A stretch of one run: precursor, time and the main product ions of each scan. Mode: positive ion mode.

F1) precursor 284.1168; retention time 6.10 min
284.119, 16
266.107, 25
236.094, 7
225.041, 3
207.026, 30
184.080, 25
166.069, 50
151.000, 4
125.005, 58
104.108, 12
101.044, 27
98.986, 2
86.098, 100
83.048, 2
71.074, 10
60.083, 11
55.056, 3

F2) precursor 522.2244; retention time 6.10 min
522.230, 44
463.146, 53
368.216, 10
309.136, 89
284.114, 15
280.106, 10
266.112, 15
265.108, 72
258.114, 48
240.112, 20
207.032, 10
184.080, 20
166.067, 20
144.053, 15
125.000, 20
122.072, 100
104.108, 26
101.047, 20
86.098, 67
71.074, 5
64.934, 5
49.073, 5

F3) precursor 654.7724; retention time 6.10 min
537.231, 6
526.723, 44
526.220, 100
524.586, 6
522.233, 6
515.229, 6
434.080, 6
397.679, 6
309.138, 9
296.084, 6
281.097, 6
280.096, 15
265.117, 9
258.119, 31
228.286, 3
214.965, 6
194.070, 3
171.891, 3
160.983, 3
160.027, 3
104.108, 42
86.100, 6

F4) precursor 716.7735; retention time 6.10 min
655.270, 25
647.161, 25
618.148, 25
537.215, 51
526.716, 51
526.229, 38
338.688, 13
324.099, 13
297.074, 13
296.077, 13
285.836, 13
280.715, 13
280.101, 100
263.774, 13
261.978, 13
258.247, 13
258.121, 13
208.789, 13
187.813, 13
167.941, 13
148.161, 13
104.110, 38

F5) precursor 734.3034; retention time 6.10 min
734.312, 36
563.894, 2
545.196, 2
537.221, 100
477.187, 24
456.083, 5
361.224, 4
280.101, 64
272.129, 2
221.028, 6
104.110, 17

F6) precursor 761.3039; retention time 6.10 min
734.289, 30
728.284, 16
727.204, 8
553.572, 8
553.186, 8
537.218, 100
477.184, 16
361.224, 8
317.011, 4
296.082, 4
283.054, 4
280.104, 37
272.106, 4
258.116, 4
251.791, 4
246.211, 4
236.247, 4
223.152, 4
221.024, 4
193.211, 4
160.125, 4
104.114, 20

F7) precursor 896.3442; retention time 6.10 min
896.340, 100
750.271, 29
728.292, 7
721.236, 17
691.177, 7
662.170, 7
647.168, 24
639.248, 10
638.169, 7
618.169, 7
537.225, 13
361.660, 3
348.082, 3
330.169, 3
296.072, 7
294.251, 3
280.104, 10
223.072, 3
212.266, 3
198.876, 3
195.838, 3
104.108, 13

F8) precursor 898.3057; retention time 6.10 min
898.302, 29
896.361, 7
862.290, 7
802.326, 100
801.304, 5
799.816, 5
752.262, 7
750.279, 5
723.222, 5
647.154, 5
641.190, 28
545.202, 20
537.218, 9
404.999, 2
384.081, 5
296.070, 2
280.101, 7
244.046, 2
200.001, 2
124.111, 2
118.961, 5
104.112, 7

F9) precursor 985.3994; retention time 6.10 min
985.393, 100
969.961, 4
898.294, 9
810.304, 9
802.306, 11
751.183, 4
728.284, 19
442.054, 2
435.524, 2
404.826, 2
380.161, 2
378.795, 2
360.789, 2
320.016, 2
312.163, 2
281.111, 2
258.110, 2
238.072, 2
210.154, 2
104.114, 2
93.914, 2
55.030, 2

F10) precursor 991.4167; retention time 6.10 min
991.425, 100
985.380, 9
931.410, 3
794.329, 79
734.281, 40
574.576, 2
559.158, 2
545.173, 5
538.754, 2
537.218, 15
528.776, 2
477.178, 3
427.261, 2
422.721, 2
401.477, 2
361.219, 3
288.339, 2
280.108, 3
258.119, 3
219.789, 2
199.104, 2
49.009, 2

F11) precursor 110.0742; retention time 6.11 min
110.075, 39
107.946, 8
94.060, 8
93.048, 57
83.064, 100
82.057, 31
81.048, 39
78.870, 8
69.048, 16
66.037, 23
63.992, 7
58.934, 7
56.051, 64
55.009, 7
54.037, 8
49.059, 8
46.932, 8
46.071, 8
45.031, 8
43.045, 7
42.036, 8
40.021, 8

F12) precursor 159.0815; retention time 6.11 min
114.059, 2
113.076, 4
70.067, 100
68.050, 4
43.055, 7

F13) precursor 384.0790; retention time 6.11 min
325.006, 100
324.008, 3
321.128, 2
265.102, 4
258.130, 2
146.990, 3
104.113, 4
86.098, 17
70.065, 14

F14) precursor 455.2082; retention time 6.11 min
325.001, 2
280.104, 100
221.024, 48
104.108, 28

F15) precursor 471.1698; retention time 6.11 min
428.174, 8
412.092, 19
338.053, 11
296.070, 23
280.106, 48
277.038, 8
258.121, 11
237.002, 11
223.091, 4
221.026, 31
214.930, 4
214.059, 11
213.125, 4
207.259, 4
189.982, 4
111.933, 4
107.147, 4
104.867, 4
104.108, 100
98.909, 4
86.098, 11
60.089, 4

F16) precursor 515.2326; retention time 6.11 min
258.121, 100
104.110, 22

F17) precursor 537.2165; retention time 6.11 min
537.215, 3
280.104, 100
221.026, 8
104.110, 11

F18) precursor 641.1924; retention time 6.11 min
545.199, 4
537.222, 5
384.076, 10
280.104, 100
221.028, 6
104.108, 7

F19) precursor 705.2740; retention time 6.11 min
705.274, 89
545.206, 16
537.212, 74
461.134, 5
456.093, 12
448.162, 100
436.299, 5
384.081, 12
361.230, 7
280.099, 72
279.241, 2
276.059, 2
274.154, 2
258.114, 5
221.024, 7
215.986, 2
207.204, 2
201.182, 2
200.979, 2
195.844, 2
191.018, 2
104.110, 15

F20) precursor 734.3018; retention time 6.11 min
734.309, 30
705.285, 4
691.273, 2
545.186, 5
537.215, 100
477.185, 23
456.093, 2
448.153, 4
361.217, 3
280.104, 56
221.024, 3
104.110, 11

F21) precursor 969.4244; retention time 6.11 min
969.419, 91
949.581, 9
794.306, 100
735.231, 14
734.301, 73
712.312, 9
537.219, 100
477.191, 35
445.901, 9
361.222, 14
316.689, 5
283.257, 5
280.097, 39
272.134, 5
255.767, 5
233.811, 5
225.233, 5
197.071, 5
188.961, 5
169.976, 5
160.034, 5
104.111, 19

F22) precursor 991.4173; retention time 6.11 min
991.403, 100
969.454, 8
802.275, 8
794.330, 75
734.305, 28
713.182, 8
642.383, 8
537.235, 8
442.391, 4
365.758, 4
361.235, 8
344.134, 4
339.784, 4
300.721, 4
296.084, 4
285.086, 4
284.076, 4
280.113, 4
258.110, 4
256.059, 4
248.242, 4
104.113, 12

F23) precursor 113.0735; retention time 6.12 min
108.146, 20
98.960, 20
96.057, 40
95.061, 20
86.065, 40
80.051, 20
79.036, 20
70.067, 100
68.052, 20
58.014, 17
56.084, 17
54.015, 17
53.040, 17
52.021, 17
47.967, 20
46.048, 20
45.073, 17
44.015, 17
42.986, 17
42.037, 20
41.902, 17
41.040, 20

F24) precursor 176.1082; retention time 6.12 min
113.073, 12
70.067, 100

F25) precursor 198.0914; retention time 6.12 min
153.066, 7
114.057, 2
113.073, 13
98.978, 3
86.061, 3
70.067, 100

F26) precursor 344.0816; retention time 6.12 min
327.086, 50
323.121, 50
285.006, 75
266.995, 100
266.105, 50
254.999, 50
227.110, 50
210.974, 50
198.098, 50
175.002, 50
153.069, 75
129.108, 50
116.074, 50
100.045, 25
98.988, 75
90.905, 25
89.060, 50
88.040, 50
86.912, 25
86.095, 50
71.049, 25
70.067, 100

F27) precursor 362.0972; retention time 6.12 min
362.099, 56
344.090, 64
303.021, 6
285.013, 55
267.002, 34
266.105, 30
254.999, 7
228.982, 19
221.022, 3
207.032, 6
184.973, 5
184.078, 30
179.026, 21
166.067, 35
135.015, 4
125.005, 22
122.996, 4
104.110, 30
86.098, 100
71.075, 13
60.083, 16
58.066, 2

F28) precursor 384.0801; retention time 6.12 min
384.084, 4
362.091, 13
344.085, 8
325.006, 100
303.029, 2
285.010, 7
280.977, 2
267.002, 10
266.105, 9
265.104, 3
258.123, 3
228.977, 2
184.074, 5
179.022, 3
166.069, 4
138.060, 2
135.015, 2
125.000, 3
122.996, 2
104.108, 4
86.099, 19
60.083, 2

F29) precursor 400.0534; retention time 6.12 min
340.987, 83
325.001, 100
323.037, 17
305.023, 17
268.333, 17
265.228, 17
256.089, 17
252.807, 33
245.898, 17
240.993, 17
228.276, 17
226.086, 33
225.052, 17
221.009, 17
199.088, 17
186.085, 17
154.059, 17
138.029, 17
104.115, 33
90.868, 17
87.104, 17
86.103, 33

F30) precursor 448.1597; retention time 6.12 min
280.106, 100
221.028, 30
198.979, 3
191.047, 3
104.108, 28

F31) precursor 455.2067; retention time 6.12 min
280.104, 100
221.026, 33
104.108, 22
86.099, 4

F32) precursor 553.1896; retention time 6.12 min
296.077, 100
280.101, 11
237.004, 8
221.028, 3
104.108, 18

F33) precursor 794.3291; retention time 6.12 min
794.326, 100
734.313, 2
537.219, 87
470.991, 2
361.227, 4
296.080, 27
280.101, 15
237.000, 5
104.107, 10

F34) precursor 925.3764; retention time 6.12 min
925.373, 100
794.338, 56
782.782, 9
750.279, 22
707.216, 9
691.196, 9
668.260, 13
647.183, 9
605.641, 9
537.209, 35
472.069, 4
444.291, 4
325.809, 4
300.093, 4
296.080, 4
280.104, 13
262.047, 4
258.763, 4
258.139, 4
198.954, 4
162.871, 4
104.110, 13

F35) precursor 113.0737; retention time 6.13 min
95.067, 6
91.976, 6
86.064, 6
80.055, 6
79.032, 12
70.069, 100
69.035, 12
68.050, 6
63.055, 5
61.932, 5
61.039, 5
59.023, 5
58.066, 6
56.049, 5
54.928, 5
53.025, 5
51.013, 5
49.918, 5
46.935, 5
44.003, 5
43.058, 6
42.035, 6

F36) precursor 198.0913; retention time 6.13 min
198.094, 18
191.963, 9
181.062, 18
162.889, 9
155.075, 9
153.066, 100
138.060, 27
134.028, 8
133.022, 8
131.091, 8
102.092, 18
98.979, 51
96.989, 9
92.048, 9
83.985, 9
71.952, 9
71.026, 9
70.067, 18
62.075, 9
54.987, 18
44.049, 9
41.908, 9

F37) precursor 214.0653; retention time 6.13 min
210.119, 50
199.962, 50
178.098, 50
167.164, 50
153.038, 50
152.101, 43
145.159, 50
140.848, 50
124.008, 50
117.128, 50
110.075, 100
109.055, 50
98.978, 50
86.090, 50
84.081, 50
72.080, 50
71.074, 50
70.066, 100
69.037, 50
56.965, 100
55.984, 50
45.033, 50

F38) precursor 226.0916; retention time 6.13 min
167.015, 22
166.065, 27
125.002, 50
124.011, 11
122.986, 9
120.058, 4
104.110, 7
102.017, 3
98.988, 7
97.990, 3
96.015, 3
94.989, 4
86.099, 100
80.977, 3
79.054, 4
71.075, 12
67.982, 3
64.980, 3
60.083, 12
56.966, 3
56.050, 4
45.034, 4

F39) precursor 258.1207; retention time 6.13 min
184.082, 12
166.069, 6
125.004, 38
104.111, 100
98.986, 2
86.099, 25
60.083, 7

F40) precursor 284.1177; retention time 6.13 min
266.102, 2
184.080, 15
166.067, 12
125.002, 37
104.111, 100
98.988, 3
86.099, 28
71.075, 3
60.082, 8

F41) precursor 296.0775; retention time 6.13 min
237.000, 4
104.110, 100
86.098, 29
71.075, 5

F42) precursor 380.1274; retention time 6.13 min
305.090, 14
234.094, 29
233.070, 100
216.079, 14
179.056, 23
176.054, 14
169.069, 9
162.026, 38
148.046, 90
145.065, 9
144.018, 14
143.036, 9
142.038, 9
131.057, 19
130.039, 27
129.071, 9
116.026, 9
114.044, 9
104.110, 43
86.102, 19
84.046, 30
76.023, 50

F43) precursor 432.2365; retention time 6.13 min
348.048, 8
264.041, 8
258.121, 100
233.068, 20
204.959, 4
189.096, 4
186.986, 4
184.072, 4
177.182, 4
176.019, 4
175.123, 4
162.028, 8
148.051, 4
147.117, 4
144.008, 4
136.931, 4
125.004, 8
118.036, 4
104.111, 51
84.048, 4
82.954, 4
64.060, 4

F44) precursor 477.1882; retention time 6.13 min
280.106, 100
221.028, 41
220.074, 2
104.108, 23
86.098, 3

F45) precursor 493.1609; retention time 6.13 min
296.079, 100
295.159, 3
282.267, 3
281.107, 3
280.097, 50
275.319, 3
248.127, 3
243.963, 3
241.141, 3
237.004, 25
221.022, 23
220.072, 3
191.047, 3
164.915, 3
135.028, 3
129.090, 3
125.912, 3
125.161, 3
104.108, 53
91.978, 3
86.102, 5
70.072, 3

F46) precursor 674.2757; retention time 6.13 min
499.183, 7
477.188, 89
410.018, 7
302.083, 3
296.075, 16
288.886, 3
288.067, 7
282.227, 3
281.104, 7
280.101, 100
279.248, 3
253.735, 3
237.015, 3
221.022, 3
167.843, 3
161.974, 3
156.941, 3
156.815, 3
104.111, 10
100.076, 3
75.074, 3
72.057, 3

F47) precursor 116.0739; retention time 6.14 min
70.068, 100

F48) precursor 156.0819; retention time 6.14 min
110.075, 100
95.062, 7
93.047, 41
83.063, 59
82.054, 15
81.048, 7
68.050, 4
56.050, 8

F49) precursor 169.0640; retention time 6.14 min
152.075, 3
134.062, 23
124.078, 5
111.059, 3
110.073, 100
106.075, 3
98.050, 3
96.046, 15
95.063, 7
93.047, 57
83.062, 84
82.056, 18
81.047, 9
68.055, 3
66.040, 3
57.069, 5
56.051, 7

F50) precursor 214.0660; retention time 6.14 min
189.127, 50
187.232, 50
172.998, 50
170.059, 50
168.806, 50
168.105, 50
165.121, 50
161.865, 50
155.089, 50
153.043, 50
151.026, 100
134.065, 100
123.058, 50
112.858, 50
110.075, 50
97.982, 50
95.036, 50
84.045, 50
73.910, 50
71.070, 50
70.070, 100
56.967, 50

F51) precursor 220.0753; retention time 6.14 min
183.036, 33
177.064, 100
159.052, 33
138.058, 67
133.042, 33
128.070, 33
114.053, 33
113.060, 33
102.062, 33
101.003, 33
98.981, 67
90.934, 33
87.986, 67
84.045, 67
83.018, 33
75.100, 33
74.063, 67
70.070, 33
62.983, 33
56.054, 100
55.056, 67
45.032, 29

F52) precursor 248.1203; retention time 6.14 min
192.811, 9
165.985, 5
144.109, 14
141.845, 9
136.051, 5
130.058, 5
125.066, 5
122.109, 5
103.058, 5
102.059, 5
94.996, 5
87.009, 5
86.100, 9
85.029, 100
78.875, 9
74.063, 5
71.032, 5
70.049, 5
67.054, 5
60.085, 14
58.065, 5
45.906, 5

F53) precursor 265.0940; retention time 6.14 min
223.988, 4
144.052, 23
122.075, 100
81.045, 12
42.034, 3

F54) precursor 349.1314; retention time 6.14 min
291.076, 7
245.070, 15
229.077, 4
227.057, 8
199.060, 7
188.044, 4
179.050, 9
171.081, 100
170.029, 25
162.024, 7
154.051, 4
153.071, 7
147.083, 12
144.052, 4
142.035, 58
130.053, 39
126.057, 13
122.073, 14
116.017, 6
114.042, 4
84.046, 37
76.023, 7

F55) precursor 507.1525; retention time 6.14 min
444.074, 40
432.129, 60
378.095, 40
286.043, 40
280.106, 40
265.042, 40
235.031, 40
202.068, 40
200.055, 40
188.040, 40
187.045, 20
181.064, 20
177.040, 40
171.083, 100
170.037, 40
168.080, 20
153.071, 20
151.056, 20
142.036, 60
130.055, 60
104.113, 60
84.045, 40

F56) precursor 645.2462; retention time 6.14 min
482.930, 5
477.203, 10
469.114, 5
468.019, 5
460.096, 5
448.168, 67
445.165, 5
443.864, 5
434.086, 5
396.066, 10
388.121, 5
367.971, 5
360.992, 5
319.332, 5
315.851, 5
281.121, 5
280.099, 100
258.119, 15
220.070, 5
211.023, 5
191.043, 10
104.114, 10

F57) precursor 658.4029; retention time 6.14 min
658.396, 100
504.305, 7
456.333, 6
453.395, 4
448.147, 4
338.658, 2
328.198, 2
310.180, 2
302.161, 6
300.158, 4
287.855, 2
281.107, 2
280.104, 6
258.119, 6
244.169, 18
221.038, 2
187.876, 2
104.107, 2
85.038, 2
84.078, 2
72.083, 2
61.924, 2

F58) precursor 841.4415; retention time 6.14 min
841.437, 100
838.822, 2
658.422, 7
433.301, 1
416.905, 1
408.278, 1
397.119, 1
392.244, 1
374.929, 1
360.173, 1
349.728, 1
349.118, 1
318.354, 1
296.070, 1
280.278, 1
280.099, 3
258.114, 1
247.019, 1
246.185, 1
244.180, 2
238.751, 1
226.845, 1

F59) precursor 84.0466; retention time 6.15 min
84.047, 40
75.953, 9
74.979, 9
74.020, 9
73.091, 9
72.893, 9
72.021, 9
69.961, 9
68.052, 9
64.060, 10
59.006, 9
57.058, 9
56.051, 99
55.018, 20
53.908, 9
53.005, 10
48.948, 9
47.041, 9
44.016, 9
43.057, 20
42.035, 100
41.041, 71

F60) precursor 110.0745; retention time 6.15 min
110.073, 13
93.046, 64
83.063, 64
82.056, 36
81.048, 25
69.046, 9
66.034, 30
56.050, 100
55.040, 4
54.035, 8
49.065, 4
43.043, 6
42.036, 4

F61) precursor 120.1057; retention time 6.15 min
102.093, 10
74.062, 29
59.074, 6
58.066, 8
57.034, 19
56.050, 100
46.028, 2

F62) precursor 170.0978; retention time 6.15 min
125.074, 7
124.091, 100
109.079, 20
97.078, 12
96.070, 32
95.062, 6
83.062, 44
81.045, 13
68.050, 9
56.050, 10

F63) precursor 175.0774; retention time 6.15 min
147.029, 4
130.090, 4
124.088, 10
101.018, 7
96.076, 4
88.042, 21
85.077, 4
84.083, 78
83.064, 5
81.047, 4
74.026, 5
72.082, 4
71.051, 5
70.066, 100
67.057, 11
60.055, 8
59.062, 3
57.069, 3
56.054, 5
44.051, 3
43.021, 4
42.033, 9

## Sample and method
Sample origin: Homo sapiens
Instrument: ABI Sciex 6600 TripleTOF
Genotype: YEATS7 knockdown
Strain: MCF-7
Material: breast cancer cells
Run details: sample source: MCF-7 cell; chromatography: Reversed phase; ACQUITY UPLC BEH Amide (100 x 2.1mm,1.7um)
Dataset: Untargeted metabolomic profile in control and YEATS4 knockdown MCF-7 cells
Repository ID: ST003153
